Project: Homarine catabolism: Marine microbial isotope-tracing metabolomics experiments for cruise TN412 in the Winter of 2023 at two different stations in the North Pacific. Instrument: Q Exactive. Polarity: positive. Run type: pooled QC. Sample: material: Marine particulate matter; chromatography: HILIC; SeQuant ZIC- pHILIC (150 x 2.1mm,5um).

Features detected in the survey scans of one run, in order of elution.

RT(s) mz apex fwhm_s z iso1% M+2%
723 314.145 9.9e4 11 - - -
723 101.071 9.2e4 13 - - -
723 581.131 8.5e4 8 - - -
723 88.058 7.8e4 8 - - -
723 172.116 6.7e4 100 - - -
723 97.029 6.6e4 17 - - -
723 284.295 5.5e4 89 - - -
723 524.139 5.4e4 10 - - -
723 185.033 5.3e4 8 - - -
723 152.087 5.2e4 11 - - -
723 125.071 5.0e4 212 - - -
723 369.008 4.8e4 13 - - -
723 329.025 4.7e4 12 - - -
723 163.060 4.5e4 12 - - -
723 154.087 4.4e4 10 - - -
723 371.009 4.1e4 11 - - -
723 284.197 3.7e4 31 - - -
723 347.026 3.7e4 13 - - -
723 268.250 3.4e4 70 - - -
723 330.140 2.7e4 5 - - -
723 322.081 2.7e4 11 - - -
723 294.140 2.4e4 8 - - -
724 131.047 1.8e5 12 1 16 13
724 335.033 1.4e5 12 - - -
724 191.040 1.0e5 12 - - -
724 150.087 8.5e4 8 - - -
724 171.077 8.2e4 10 - - -
724 295.144 7.4e4 11 - - -
724 151.048 6.1e4 11 - - -
724 85.042 6.0e4 8 - - -
724 151.090 5.6e4 10 - - -
724 151.084 5.4e4 11 - - -
724 170.056 4.8e4 9 - - -
724 161.092 4.5e4 11 - - -
724 134.064 4.0e4 17 - - -
724 397.057 3.8e4 12 - - -
724 541.049 3.0e4 11 - - -
724 369.046 2.9e4 9 - - -
724 125.108 2.9e4 55 - - -
724 383.218 2.7e4 68 - - -
